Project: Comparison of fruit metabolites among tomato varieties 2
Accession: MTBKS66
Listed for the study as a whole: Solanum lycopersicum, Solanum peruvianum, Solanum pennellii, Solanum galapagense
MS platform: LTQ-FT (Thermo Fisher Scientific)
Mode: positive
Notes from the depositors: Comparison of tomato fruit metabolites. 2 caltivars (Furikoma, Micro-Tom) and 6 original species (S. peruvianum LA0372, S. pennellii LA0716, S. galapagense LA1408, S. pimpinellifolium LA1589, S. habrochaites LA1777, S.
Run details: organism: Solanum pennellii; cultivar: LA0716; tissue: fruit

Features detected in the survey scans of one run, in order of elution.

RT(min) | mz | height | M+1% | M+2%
18.54 | 372.125 | 1.2e4 | - | -
18.57 | 372.130 | 9.7e4 | - | -
18.57 | 726.226 | 6.6e4 | - | -
18.57 | 963.382 | 6.2e4 | 61 | -
18.57 | 225.149 | 4.0e4 | - | -
18.57 | 697.201 | 3.2e4 | - | -
18.57 | 758.326 | 2.1e4 | - | -
18.57 | 987.467 | 1.8e4 | 102 | -
18.60 | 445.135 | 9.1e4 | - | -
18.63 | 373.114 | 5.9e4 | - | -
18.63 | 741.300 | 5.8e4 | - | -
18.63 | 330.137 | 4.6e4 | - | -
18.63 | 357.119 | 1.6e4 | - | -
18.63 | 374.145 | 1.3e4 | - | -
18.66 | 773.399 | 1.3e5 | 41 | -
18.66 | 404.229 | 5.8e4 | - | -
18.66 | 236.184 | 4.5e4 | - | -
18.66 | 236.092 | 2.6e4 | - | -
18.66 | 276.180 | 2.4e4 | - | -
18.66 | 806.420 | 2.4e4 | - | -
18.66 | 207.159 | 1.3e4 | - | -
18.72 | 1139.316 | 1.0e5 | - | -
18.72 | 249.206 | 3.4e4 | - | -
18.72 | 1301.733 | 1.6e4 | 373 | -
18.72 | 1141.313 | 1.5e4 | - | -
18.72 | 382.030 | 1.2e4 | - | -
18.75 | 1139.066 | 7.8e4 | 81 | -
18.75 | 1138.939 | 7.2e4 | 101 | -
18.75 | 276.181 | 6.9e4 | - | -
18.75 | 711.363 | 6.7e4 | 35 | -
18.75 | 1301.787 | 4.9e4 | - | -
18.75 | 1139.691 | 4.1e4 | - | -
18.75 | 1301.500 | 3.7e4 | 65 | -
18.75 | 266.233 | 2.5e4 | - | -
18.75 | 1138.816 | 2.1e4 | - | -
18.75 | 610.274 | 2.1e4 | - | -
18.75 | 1118.728 | 1.7e4 | - | -
18.75 | 1138.692 | 1.5e4 | - | -
18.78 | 1139.190 | 8.3e4 | - | -
18.78 | 1301.930 | 6.0e4 | - | -
18.78 | 1302.216 | 4.9e4 | - | -
18.78 | 1301.646 | 4.6e4 | - | -
18.78 | 533.776 | 4.0e4 | - | -
18.78 | 610.396 | 3.6e4 | - | -
18.78 | 1139.817 | 3.3e4 | - | -
18.78 | 611.288 | 2.1e4 | - | -
18.78 | 1139.278 | 1.5e4 | - | -
18.78 | 1139.526 | 1.4e4 | - | -
18.81 | 1302.360 | 3.1e4 | - | -
18.81 | 609.292 | 2.5e4 | - | -
18.81 | 810.899 | 2.4e4 | - | -
18.81 | 1301.360 | 2.2e4 | - | -
18.81 | 381.036 | 1.7e4 | - | -
18.81 | 469.355 | 1.5e4 | - | -
18.84 | 142.098 | 6.2e4 | - | -
18.84 | 609.271 | 5.8e4 | - | -
18.84 | 636.293 | 5.4e4 | 31 | -
18.87 | 540.613 | 4.3e4 | 71 | -
18.87 | 235.182 | 2.7e4 | - | -
18.87 | 536.228 | 1.7e4 | - | -
18.87 | 309.998 | 1.3e4 | - | -
18.89 | 811.420 | 7.0e4 | - | -
18.92 | 811.921 | 2.5e4 | - | -
18.99 | 349.191 | 9.9e4 | - | -
18.99 | 348.685 | 9.1e4 | - | -
18.99 | 142.096 | 2.4e4 | - | -
19.03 | 743.144 | 2.7e4 | - | -
19.09 | 743.223 | 1.6e5 | 22 | -
19.14 | 294.264 | 1.4e4 | - | -
19.17 | 377.042 | 5.3e4 | - | -
19.17 | 198.185 | 1.7e4 | - | -
19.20 | 810.920 | 1.6e5 | - | -
19.20 | 142.098 | 6.7e4 | - | -
19.20 | 1101.701 | 2.9e4 | 71 | -
19.20 | 610.274 | 2.1e4 | - | -
19.22 | 592.385 | 8.6e4 | - | -
19.22 | 1048.537 | 8.5e4 | - | -
19.22 | 524.771 | 8.1e4 | 45 | -
19.22 | 169.152 | 4.0e4 | - | -
19.22 | 524.763 | 1.9e4 | - | -
19.25 | 533.776 | 9.5e4 | 46 | -
19.25 | 610.397 | 8.0e4 | 34 | -
19.25 | 723.824 | 3.8e4 | - | -
19.25 | 990.493 | 3.4e4 | - | -
19.28 | 527.167 | 1.8e5 | 25 | -
19.28 | 380.033 | 9.9e4 | - | -
19.28 | 1066.547 | 8.6e4 | 51 | 14
19.28 | 707.183 | 4.3e4 | 44 | -
19.28 | 693.336 | 3.2e4 | 40 | -
19.28 | 527.158 | 2.8e4 | - | -
19.28 | 542.290 | 2.3e4 | 45 | -
19.28 | 224.186 | 1.1e4 | - | -
19.30 | 812.446 | 8.6e4 | - | -
19.30 | 634.801 | 7.6e4 | - | -
19.30 | 540.613 | 4.2e4 | 94 | -
19.30 | 266.233 | 2.8e4 | - | -
19.30 | 810.398 | 1.9e4 | 106 | -
19.33 | 811.921 | 2.7e4 | - | -
19.33 | 143.118 | 1.3e4 | - | -
19.33 | 812.424 | 1.2e4 | - | -
